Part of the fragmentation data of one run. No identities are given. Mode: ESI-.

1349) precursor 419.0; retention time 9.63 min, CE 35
400.9 = 70
386.9 = 148
372.9 = 24
191.9 = 68
190.9 = 999

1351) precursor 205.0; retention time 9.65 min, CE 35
174.0 = 57
172.9 = 999
142.9 = 83
112.0 = 35
110.9 = 882

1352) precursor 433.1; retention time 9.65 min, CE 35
415.0 = 44
402.0 = 127
400.9 = 999
369.0 = 37
226.9 = 48
206.0 = 78
205.0 = 834
173.0 = 89
147.0 = 69

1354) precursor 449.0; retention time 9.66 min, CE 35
417.8 = 73
416.7 = 625
403.1 = 124
402.2 = 40
330.9 = 61
212.9 = 21
206.0 = 67
204.9 = 999
172.9 = 92

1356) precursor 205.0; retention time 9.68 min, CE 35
174.0 = 62
172.8 = 999
143.0 = 84
112.0 = 49
110.9 = 839

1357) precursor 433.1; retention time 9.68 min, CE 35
415.0 = 56
402.0 = 114
400.9 = 999
369.1 = 26
347.8 = 30
226.9 = 47
206.0 = 70
204.9 = 872
191.0 = 26
173.0 = 83
147.0 = 71

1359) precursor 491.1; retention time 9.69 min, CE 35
473.8 = 68
459.9 = 101
458.9 = 197
457.8 = 248
456.0 = 85
454.9 = 822
447.8 = 134
447.2 = 86
445.8 = 113
444.8 = 439
443.9 = 369
435.0 = 77
431.6 = 103
430.5 = 52
429.0 = 57
427.6 = 88
423.0 = 119
410.1 = 95
406.1 = 75
392.0 = 67
372.2 = 91
353.8 = 61
342.9 = 154
330.4 = 78
329.3 = 59
310.9 = 257
306.0 = 53
284.1 = 97
268.9 = 110
267.1 = 67
254.5 = 63
249.0 = 67
247.0 = 194
227.0 = 75
205.0 = 999
172.9 = 105

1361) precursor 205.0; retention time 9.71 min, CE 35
173.9 = 62
172.9 = 999
143.0 = 92
112.0 = 44
110.9 = 931

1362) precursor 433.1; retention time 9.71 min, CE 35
414.9 = 46
401.9 = 110
400.9 = 958
387.2 = 20
371.0 = 25
369.0 = 22
226.9 = 46
206.0 = 87
204.9 = 999
190.9 = 26
173.0 = 87
146.9 = 80

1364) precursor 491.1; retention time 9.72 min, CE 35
473.1 = 107
471.4 = 224
462.2 = 85
460.0 = 106
458.7 = 203
457.8 = 320
456.8 = 116
455.1 = 816
454.5 = 208
446.7 = 87
445.7 = 284
444.7 = 999
443.5 = 107
431.9 = 50
414.8 = 89
406.0 = 233
405.0 = 66
401.8 = 59
401.1 = 67
400.0 = 128
399.4 = 92
386.9 = 58
372.8 = 75
372.1 = 198
371.5 = 103
354.8 = 50
312.1 = 95
311.0 = 226
285.8 = 154
285.1 = 74
266.8 = 62
249.0 = 75
247.7 = 51
246.8 = 359
204.8 = 594
203.1 = 63

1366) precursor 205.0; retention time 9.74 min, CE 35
174.0 = 62
172.9 = 999
142.9 = 79
111.9 = 55
110.9 = 965

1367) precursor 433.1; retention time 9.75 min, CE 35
415.0 = 54
401.8 = 146
400.9 = 823
386.9 = 25
369.1 = 22
348.9 = 20
347.8 = 36
226.9 = 50
206.0 = 75
205.0 = 999
191.0 = 35
173.0 = 113
147.0 = 46

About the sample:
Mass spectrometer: Thermo Scientific LTQ FT
